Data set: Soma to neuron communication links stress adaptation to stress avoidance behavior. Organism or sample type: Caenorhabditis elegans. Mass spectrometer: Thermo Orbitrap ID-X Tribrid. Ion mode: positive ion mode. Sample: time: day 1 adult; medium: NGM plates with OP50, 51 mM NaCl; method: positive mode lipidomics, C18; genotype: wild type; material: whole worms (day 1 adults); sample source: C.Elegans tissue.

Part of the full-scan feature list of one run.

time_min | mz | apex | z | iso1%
8.46 | 686.4752 | 9.6e5 | 1 | 48
8.46 | 841.5584 | 3.6e5 | 2 | 93
8.46 | 917.6731 | 2.5e5 | 1 | 57
8.46 | 830.6500 | 2.3e5 | - | -
8.46 | 1256.3414 | 2.2e5 | 2 | 114
8.46 | 868.5255 | 2.1e5 | 1 | 57
8.48 | 814.5956 | 5.8e5 | 1 | 55
8.48 | 1238.3377 | 2.0e5 | - | -
8.48 | 850.2501 | 2.0e5 | 1 | 72
8.51 | 830.5020 | 3.9e5 | 1 | 64
8.51 | 830.4435 | 2.0e5 | - | -
8.51 | 830.6799 | 1.9e5 | - | -
8.51 | 760.5487 | 1.9e5 | 1 | 70
8.53 | 830.6102 | 1.1e6 | 1 | 63
8.53 | 842.5641 | 2.5e5 | 1 | 28
8.53 | 740.5224 | 2.3e5 | 1 | 44
8.56 | 1398.0192 | 9.0e5 | 1 | 84
8.56 | 723.5883 | 4.7e5 | 1 | 50
8.56 | 362.2978 | 2.2e5 | - | -
8.58 | 1360.0032 | 5.5e5 | 1 | 90
8.58 | 1348.0036 | 4.2e5 | 1 | 81
8.58 | 788.5219 | 3.3e5 | - | -
8.61 | 800.5911 | 5.9e5 | 1 | 54
8.61 | 856.5846 | 5.1e5 | 1 | 51
8.61 | 1484.0689 | 5.0e5 | 1 | 83
8.61 | 1309.9879 | 4.4e5 | 1 | 75
8.63 | 914.5749 | 9.2e5 | 1 | 52
8.63 | 674.4753 | 4.5e5 | 1 | 40
8.63 | 812.5913 | 2.7e5 | - | -
8.63 | 692.5223 | 2.6e5 | 1 | 38
8.63 | 1466.0227 | 2.2e5 | 1 | 104
8.63 | 746.4734 | 1.9e5 | - | -
8.66 | 776.5200 | 4.5e5 | 1 | 43
8.66 | 826.6073 | 4.4e5 | 1 | 34
8.66 | 858.4819 | 3.9e5 | 1 | 79
8.66 | 686.4757 | 3.8e5 | 1 | 55
8.66 | 728.5223 | 3.6e5 | 1 | 49
8.66 | 346.2223 | 3.2e5 | - | -
8.66 | 406.2435 | 2.8e5 | - | -
8.66 | 304.1754 | 2.4e5 | - | -
8.66 | 364.2330 | 2.4e5 | - | -
8.66 | 316.2117 | 1.9e5 | - | -
8.69 | 838.6066 | 7.9e5 | 1 | 48
8.69 | 721.5851 | 3.7e5 | 1 | 47
8.69 | 788.5914 | 2.4e5 | - | -
8.69 | 1492.0374 | 1.9e5 | 1 | 105
8.71 | 802.5354 | 1.5e6 | - | -
8.71 | 827.5548 | 5.2e5 | - | -
8.74 | 712.4911 | 1.8e6 | 1 | 42
8.74 | 864.6214 | 7.6e5 | 1 | 63
8.74 | 462.1466 | 2.6e5 | 1 | 38
8.74 | 797.5441 | 2.1e5 | 2 | 48
8.76 | 828.5515 | 1.8e6 | 1 | 47
8.79 | 811.0552 | 2.7e5 | 2 | 67
8.81 | 806.5190 | 4.9e5 | 1 | 59
8.84 | 793.5945 | 7.1e5 | - | -
8.84 | 816.5520 | 6.1e5 | - | -
8.84 | 879.6591 | 3.2e5 | 1 | 73
8.84 | 893.6719 | 2.5e5 | 1 | 71
8.84 | 1200.3209 | 2.5e5 | 2 | 85
8.84 | 1206.3254 | 2.0e5 | 2 | 107
8.84 | 793.1532 | 2.0e5 | 3 | 192
8.86 | 804.0461 | 4.1e5 | 1 | 24
8.86 | 1199.8182 | 3.6e5 | 1 | 61
8.86 | 772.5673 | 1.9e5 | - | -
8.89 | 1481.1059 | 3.0e5 | 1 | 88
8.91 | 850.6064 | 1.5e6 | 1 | 56
8.91 | 833.5783 | 3.7e5 | - | -
8.91 | 1484.0682 | 3.5e5 | 1 | 99
8.94 | 762.5072 | 7.9e5 | - | -
8.94 | 1498.0841 | 5.0e5 | 1 | 77
8.94 | 852.5517 | 4.1e5 | - | -
8.94 | 762.5641 | 3.9e5 | 1 | 34
8.94 | 888.6226 | 2.2e5 | - | -
8.96 | 752.5202 | 1.5e6 | 1 | 46
8.96 | 724.4912 | 1.1e6 | 1 | 47
8.96 | 788.5912 | 7.7e5 | 1 | 48
8.96 | 1460.0691 | 6.9e5 | 1 | 87
8.96 | 728.5223 | 5.5e5 | 1 | 46
8.96 | 840.5510 | 5.1e5 | 1 | 68
8.99 | 805.5567 | 4.6e5 | - | -
8.99 | 876.6224 | 3.7e5 | 1 | 65
8.99 | 346.2225 | 3.3e5 | - | -
8.99 | 376.2331 | 3.2e5 | - | -
8.99 | 406.2436 | 2.5e5 | 1 | 24
8.99 | 334.2225 | 2.2e5 | - | -
9.01 | 332.2069 | 2.4e5 | - | -
9.01 | 364.2330 | 2.3e5 | - | -
9.01 | 418.2436 | 2.3e5 | - | -
9.01 | 721.5854 | 1.9e5 | - | -
9.07 | 856.5849 | 6.6e5 | 1 | 55
9.07 | 852.6183 | 3.0e5 | 1 | 64
9.07 | 827.5559 | 2.9e5 | - | -
9.07 | 420.2593 | 2.4e5 | - | -
9.07 | 802.5956 | 2.0e5 | 1 | 41
9.09 | 662.4758 | 1.5e6 | 1 | 35
9.09 | 802.5359 | 9.8e5 | - | -
9.09 | 838.6070 | 6.1e5 | 1 | 50
9.09 | 768.5997 | 3.4e5 | 1 | 42
9.09 | 768.5168 | 3.1e5 | 1 | 30
9.12 | 790.5354 | 2.1e6 | 1 | 48
9.12 | 826.6069 | 1.3e6 | 1 | 54
9.14 | 750.5069 | 2.0e6 | 1 | 46
9.14 | 1486.0849 | 4.5e5 | 1 | 97
9.14 | 390.2487 | 2.3e5 | - | -
9.17 | 362.2175 | 5.9e5 | - | -
9.17 | 723.5884 | 5.6e5 | 1 | 45
9.17 | 404.2643 | 2.5e5 | - | -
9.19 | 700.4913 | 2.6e6 | 1 | 39
9.19 | 814.6069 | 1.0e6 | 1 | 51
9.19 | 740.5213 | 7.7e5 | 1 | 38
9.19 | 1474.0848 | 6.1e5 | 1 | 79
9.19 | 776.5917 | 3.8e5 | 1 | 46
9.19 | 1468.0379 | 1.9e5 | - | -
9.22 | 586.5408 | 9.0e5 | 1 | 33
9.22 | 836.5917 | 6.3e5 | 1 | 44
9.22 | 800.5199 | 4.5e5 | 1 | 54
9.22 | 436.3422 | 3.4e5 | - | -
9.22 | 664.4941 | 3.1e5 | 1 | 49
9.22 | 392.2280 | 2.8e5 | - | -
9.22 | 1496.0678 | 2.6e5 | 1 | 75
9.22 | 439.4510 | 2.5e5 | - | -
9.22 | 302.1963 | 2.2e5 | - | -
9.22 | 348.2017 | 1.9e5 | - | -
9.24 | 712.4914 | 1.5e6 | 1 | 43
9.24 | 754.5383 | 1.2e6 | 1 | 51
9.24 | 719.5692 | 2.8e5 | 1 | 35
9.24 | 823.5957 | 2.5e5 | 1 | 48
9.24 | 907.5310 | 2.3e5 | 1 | 44
9.24 | 380.2280 | 2.2e5 | - | -
9.24 | 325.2009 | 1.9e5 | - | -
9.27 | 885.5481 | 5.7e5 | 1 | 53
9.27 | 334.1861 | 4.9e5 | 1 | 24
9.27 | 625.5192 | 3.1e5 | 1 | 43
9.27 | 930.6065 | 2.6e5 | 1 | 50
9.27 | 350.2174 | 2.2e5 | - | -
9.29 | 864.6217 | 1.6e6 | 1 | 53
9.29 | 716.5229 | 4.0e5 | 1 | 45
9.29 | 368.3888 | 1.9e5 | - | -
9.32 | 405.4455 | 1.8e6 | 1 | 27
9.32 | 738.5072 | 1.6e6 | 1 | 46
9.32 | 588.5564 | 1.1e6 | 1 | 39
9.32 | 890.6382 | 9.5e5 | 1 | 51
9.32 | 688.4912 | 8.1e5 | - | -
9.32 | 1274.0031 | 4.1e5 | 1 | 62
9.32 | 423.4561 | 3.4e5 | - | -
9.32 | 616.5879 | 3.3e5 | 1 | 47
9.34 | 854.5667 | 1.3e6 | 1 | 53
9.34 | 571.5297 | 1.1e6 | 1 | 38
9.34 | 844.5845 | 1.9e5 | 1 | 53
9.37 | 554.4418 | 5.2e5 | 1 | 29
9.37 | 585.5088 | 4.3e5 | 1 | 34
9.39 | 407.4248 | 1.2e6 | 1 | 31
9.39 | 764.5227 | 1.1e6 | 1 | 45
9.39 | 802.5361 | 1.1e6 | 1 | 50
9.39 | 442.4619 | 5.4e5 | - | -
9.39 | 652.4937 | 4.8e5 | 1 | 39
9.42 | 806.6081 | 9.3e5 | - | -
9.42 | 1207.8350 | 2.4e5 | - | -
9.45 | 806.6886 | 2.4e5 | 2 | 158
9.47 | 726.5061 | 8.3e5 | 1 | 45
9.47 | 805.9557 | 2.5e5 | 2 | 128
9.50 | 818.0607 | 4.9e5 | - | -
9.50 | 893.6728 | 3.7e5 | 1 | 60
9.50 | 907.6871 | 3.4e5 | 1 | 50
9.52 | 806.6331 | 1.0e6 | - | -
9.52 | 807.6117 | 9.6e5 | - | -
9.52 | 1220.3423 | 3.9e5 | 2 | 147
9.52 | 806.4771 | 3.2e5 | - | -
9.52 | 427.4145 | 2.5e5 | - | -
9.52 | 805.9417 | 2.0e5 | - | -
9.55 | 806.6471 | 4.4e5 | - | -
9.57 | 1494.0539 | 9.4e5 | 1 | 94
9.57 | 568.4934 | 2.9e5 | - | -
9.57 | 776.5243 | 2.2e5 | - | -
9.60 | 688.4912 | 2.5e6 | 1 | 41
9.60 | 650.4759 | 9.4e5 | 1 | 38
9.60 | 1456.0383 | 2.2e5 | - | -
9.60 | 1208.8425 | 2.0e5 | - | -
9.62 | 1470.0529 | 2.6e5 | - | -
9.65 | 783.5249 | 2.4e5 | - | -
9.68 | 744.6109 | 2.0e5 | - | -
9.70 | 802.6066 | 6.4e5 | 1 | 47
9.70 | 1450.0849 | 5.2e5 | 1 | 84
9.70 | 1486.1063 | 3.0e5 | 1 | 66
9.70 | 742.5608 | 2.6e5 | 1 | 39
9.70 | 745.5129 | 2.6e5 | - | -
9.70 | 585.5092 | 1.9e5 | - | -
9.73 | 816.5512 | 1.8e6 | 1 | 41
9.73 | 759.5872 | 1.3e6 | 1 | 45
9.73 | 794.6176 | 4.4e5 | - | -
9.73 | 570.5472 | 4.1e5 | 1 | 36
9.73 | 853.6253 | 3.8e5 | - | -
9.73 | 794.5309 | 3.6e5 | - | -
9.73 | 368.3887 | 3.5e5 | 1 | 31
9.75 | 1462.0860 | 3.8e5 | 1 | 64
9.75 | 786.5821 | 2.8e5 | - | -
9.78 | 819.5735 | 3.4e5 | - | -
9.80 | 804.5513 | 2.3e6 | 1 | 47
9.80 | 782.5216 | 4.8e5 | - | -
9.80 | 782.6060 | 4.6e5 | - | -
9.80 | 782.5086 | 2.0e5 | - | -
9.83 | 766.5370 | 1.8e6 | 1 | 49
9.83 | 714.5072 | 1.7e6 | 1 | 44
9.83 | 754.5382 | 1.5e6 | 1 | 44
9.83 | 740.5207 | 4.5e5 | 1 | 42
9.83 | 1458.0528 | 2.0e5 | 1 | 109
9.85 | 676.4912 | 2.0e6 | 1 | 42
9.88 | 832.5442 | 3.0e5 | - | -
9.88 | 832.6372 | 2.8e5 | - | -
9.88 | 436.3421 | 2.2e5 | 1 | 34
9.90 | 854.5666 | 1.9e6 | 1 | 57
9.90 | 890.6380 | 1.1e6 | 1 | 57
9.90 | 814.5356 | 9.9e5 | 1 | 46
9.90 | 850.6065 | 8.5e5 | 1 | 51
9.90 | 837.6120 | 3.3e5 | 1 | 54
9.90 | 602.5355 | 3.0e5 | 1 | 41
9.90 | 879.6589 | 2.8e5 | 1 | 66
9.90 | 348.2017 | 2.0e5 | - | -
9.93 | 698.4990 | 4.8e5 | 1 | 49
9.93 | 742.5384 | 4.5e5 | 1 | 41
9.93 | 828.6222 | 2.3e5 | 1 | 36
9.93 | 455.4460 | 1.9e5 | - | -
9.95 | 390.2488 | 1.9e5 | - | -
9.98 | 790.5381 | 5.5e5 | 1 | 56
9.98 | 790.6070 | 2.1e5 | 1 | 55
10.00 | 688.4912 | 5.8e5 | 1 | 47
10.00 | 858.6004 | 3.6e5 | 1 | 60
10.00 | 346.2225 | 2.5e5 | - | -
10.00 | 406.2437 | 2.3e5 | - | -
10.00 | 350.2174 | 2.0e5 | - | -
10.00 | 420.2593 | 1.9e5 | - | -
10.03 | 778.5370 | 4.8e5 | 1 | 59
10.03 | 752.5223 | 4.6e5 | - | -
10.03 | 814.6073 | 3.4e5 | 1 | 41
10.03 | 404.2643 | 2.2e5 | - | -
10.03 | 1470.0532 | 2.0e5 | 1 | 113
10.05 | 703.5749 | 1.4e6 | 1 | 52
10.05 | 802.6065 | 7.9e5 | 1 | 50
10.05 | 760.4883 | 3.0e5 | 1 | 63
10.05 | 1494.0530 | 2.7e5 | 1 | 121
10.05 | 744.5095 | 2.5e5 | 1 | 50
10.08 | 1482.0535 | 1.2e6 | 1 | 98
10.08 | 1488.1006 | 1.2e6 | 1 | 105
10.08 | 1476.0067 | 1.0e6 | 1 | 93
10.08 | 706.5386 | 7.9e5 | 1 | 41
10.08 | 782.5081 | 2.6e5 | 1 | 39
10.08 | 1474.0847 | 2.0e5 | 1 | 80
10.08 | 702.5072 | 1.9e5 | - | -
10.10 | 840.6219 | 1.5e6 | 1 | 52
10.10 | 730.5384 | 1.4e6 | 1 | 41
10.10 | 780.5537 | 1.0e6 | - | -
10.10 | 782.6061 | 6.8e5 | - | -
10.10 | 841.5699 | 5.1e5 | 1 | 53
10.13 | 427.2513 | 3.5e5 | - | -
10.13 | 783.5250 | 2.5e5 | - | -
10.16 | 786.5037 | 3.8e5 | 1 | 48
10.16 | 604.3699 | 3.8e5 | 1 | 37
10.16 | 587.3436 | 2.8e5 | 1 | 40
10.16 | 764.5674 | 2.2e5 | - | -
10.18 | 758.5697 | 2.3e6 | 1 | 48
10.18 | 735.6010 | 5.6e5 | 1 | 60
10.18 | 794.5302 | 4.0e5 | 1 | 55
10.21 | 852.6220 | 1.6e6 | 1 | 51
10.21 | 794.5204 | 8.8e5 | 1 | 38
10.21 | 881.6744 | 2.5e5 | 1 | 75
10.23 | 816.5510 | 2.0e6 | 1 | 54
10.26 | 704.5252 | 2.4e5 | 1 | 52
10.31 | 740.5228 | 2.3e6 | 1 | 46
10.31 | 792.5520 | 1.3e6 | 1 | 53
10.31 | 828.6220 | 7.7e5 | 1 | 50
10.31 | 770.6156 | 2.9e5 | - | -
10.33 | 752.5225 | 2.0e6 | 1 | 49
10.33 | 818.5697 | 5.2e5 | 1 | 81
10.33 | 1496.0693 | 2.4e5 | 1 | 96
10.33 | 810.5274 | 2.3e5 | - | -
10.36 | 664.4915 | 1.2e6 | 1 | 42
10.36 | 714.5070 | 1.1e6 | 1 | 40
10.36 | 1472.0689 | 4.2e5 | 1 | 128
10.38 | 858.5997 | 5.2e5 | 1 | 54
10.38 | 808.5066 | 1.9e5 | - | -
10.41 | 808.5456 | 1.2e6 | 1 | 38
10.41 | 733.5854 | 7.1e5 | 1 | 36
10.41 | 726.5074 | 5.7e5 | 1 | 50
10.41 | 808.5207 | 3.5e5 | 1 | 56
10.41 | 925.6997 | 1.8e5 | 1 | 67
10.43 | 866.6379 | 2.6e6 | 1 | 53
10.43 | 820.0772 | 4.7e5 | - | -
10.43 | 895.6900 | 2.8e5 | 1 | 62
10.43 | 1223.8669 | 2.6e5 | 2 | 111
10.43 | 846.5397 | 2.4e5 | 1 | 56
10.43 | 909.7061 | 1.9e5 | 1 | 58
10.46 | 706.5383 | 1.1e6 | 1 | 51
10.46 | 808.6246 | 6.3e5 | 1 | 71
10.46 | 790.5742 | 2.0e5 | 1 | 60
10.49 | 730.5381 | 6.5e5 | 1 | 51
10.49 | 1484.0699 | 5.9e5 | 1 | 87
10.49 | 746.6510 | 5.2e5 | 1 | 49
10.51 | 768.5541 | 1.5e6 | 1 | 51
10.51 | 421.4406 | 7.0e5 | 1 | 29
10.51 | 439.4510 | 3.9e5 | 1 | 31
10.54 | 828.6221 | 1.6e6 | - | -
10.54 | 1446.0530 | 4.7e5 | 1 | 72
10.56 | 770.6064 | 6.8e5 | 1 | 72
10.56 | 770.5090 | 4.6e5 | 1 | 49
10.56 | 830.6274 | 2.6e5 | 1 | 36
10.56 | 805.5732 | 2.0e5 | - | -
10.59 | 770.5228 | 1.1e6 | 1 | 47
10.59 | 790.5380 | 9.9e5 | 1 | 49
10.59 | 770.6285 | 6.0e5 | - | -
10.59 | 857.6755 | 2.9e5 | 1 | 46
10.59 | 794.5201 | 1.9e5 | - | -
10.61 | 1464.1003 | 7.3e5 | 1 | 93
10.61 | 732.5970 | 2.7e5 | 1 | 38
10.61 | 1470.1926 | 2.7e5 | 1 | 103
10.61 | 732.5108 | 2.5e5 | - | -
10.61 | 732.5193 | 1.9e5 | - | -
10.61 | 762.5539 | 1.9e5 | 2 | 77
10.64 | 816.5517 | 5.3e5 | 1 | 59
10.64 | 782.0605 | 3.3e5 | - | -
10.64 | 871.6890 | 2.4e5 | 1 | 55
10.66 | 690.5071 | 1.0e6 | 1 | 43
10.66 | 737.6407 | 8.9e5 | - | -
10.66 | 760.6277 | 3.9e5 | 1 | 50
10.69 | 829.6254 | 8.0e5 | - | -
10.69 | 852.6219 | 3.9e5 | 1 | 51
10.71 | 756.5542 | 9.9e5 | 1 | 44
10.71 | 790.6069 | 5.6e5 | 1 | 47
10.71 | 1484.0693 | 5.2e5 | 1 | 100
10.71 | 1446.0538 | 2.4e5 | 1 | 116
10.71 | 666.5096 | 2.2e5 | 1 | 41
10.71 | 630.5670 | 2.0e5 | 1 | 34
10.74 | 654.5094 | 7.3e5 | - | -
10.74 | 739.5979 | 3.0e5 | 1 | 43
10.74 | 436.3421 | 2.4e5 | 1 | 34
10.74 | 736.4887 | 1.9e5 | 1 | 40
10.76 | 1490.1159 | 6.4e5 | 1 | 78
10.76 | 1472.0697 | 5.3e5 | 1 | 90
10.76 | 664.4913 | 3.6e5 | 1 | 35
10.76 | 769.5574 | 2.6e5 | - | -
10.79 | 1498.0844 | 6.4e5 | 1 | 81
10.79 | 1460.0694 | 2.9e5 | 1 | 62
10.79 | 762.5046 | 2.1e5 | 1 | 43
10.82 | 780.5520 | 2.1e6 | 1 | 46
10.82 | 816.6226 | 1.4e6 | 1 | 56
10.84 | 856.5823 | 5.8e5 | 1 | 54
10.84 | 892.6537 | 5.3e5 | 1 | 61
10.84 | 1492.0378 | 4.5e5 | 1 | 80
10.84 | 758.5238 | 4.5e5 | 1 | 23
10.87 | 766.5744 | 1.9e5 | 1 | 79
10.89 | 720.5542 | 1.1e6 | 1 | 45
10.89 | 792.5918 | 9.8e5 | 1 | 59
10.89 | 716.5228 | 2.4e5 | 1 | 38
10.92 | 774.5043 | 5.5e5 | 1 | 55
10.92 | 855.6411 | 2.0e5 | 1 | 31
10.94 | 728.5227 | 1.6e6 | 1 | 44
10.94 | 654.5095 | 1.6e6 | 1 | 51
10.94 | 840.6231 | 3.7e5 | 1 | 42
10.94 | 1480.0381 | 2.2e5 | 1 | 128
10.94 | 1006.7669 | 2.1e5 | - | -
10.97 | 830.5665 | 1.7e6 | 1 | 51
10.97 | 866.6381 | 1.4e6 | 1 | 48
10.97 | 808.5349 | 4.7e5 | 1 | 45
10.97 | 808.6255 | 3.7e5 | - | -
10.97 | 751.6202 | 2.6e5 | 1 | 42
10.97 | 631.4963 | 2.0e5 | - | -
10.99 | 586.4385 | 1.4e6 | 1 | 43
11.02 | 756.5538 | 2.1e6 | 1 | 48
11.02 | 718.5377 | 4.1e5 | 1 | 41
11.02 | 1235.8660 | 2.1e5 | 2 | 94
11.04 | 820.6649 | 4.7e5 | - | -
11.04 | 820.4905 | 3.5e5 | 1 | 42
11.04 | 825.5750 | 2.8e5 | 2 | 51
11.07 | 907.6894 | 4.0e5 | 1 | 51
11.07 | 921.7037 | 3.1e5 | 1 | 43
11.09 | 820.6357 | 1.6e6 | 1 | 54
11.09 | 821.6285 | 8.7e5 | 1 | 18
11.09 | 820.6500 | 5.5e5 | - | -
11.09 | 832.0763 | 4.8e5 | 2 | 69
11.09 | 1241.3650 | 3.3e5 | 2 | 164
11.09 | 820.5039 | 2.9e5 | - | -
11.12 | 536.1654 | 1.7e6 | 1 | 36
11.12 | 937.6976 | 1.9e5 | 1 | 71
11.14 | 878.6376 | 1.9e6 | 1 | 55
11.19 | 818.5670 | 2.0e6 | 1 | 52
11.19 | 854.6378 | 1.5e6 | 1 | 54
11.19 | 664.4917 | 8.5e5 | 1 | 41
11.19 | 796.5363 | 4.9e5 | 1 | 43
11.19 | 796.6229 | 4.2e5 | - | -
11.19 | 722.5129 | 2.1e5 | - | -
11.19 | 404.2644 | 2.0e5 | - | -
11.22 | 780.5514 | 1.3e6 | 1 | 46
11.22 | 816.6224 | 7.9e5 | 1 | 57
11.22 | 758.6062 | 2.4e5 | - | -
11.22 | 793.5714 | 2.3e5 | - | -
11.25 | 744.5544 | 7.4e5 | 1 | 47
11.25 | 1487.0877 | 4.6e5 | 1 | 46
11.25 | 796.5460 | 4.3e5 | - | -
11.25 | 1478.1145 | 3.7e5 | 1 | 84
11.27 | 748.5286 | 4.9e5 | 1 | 58
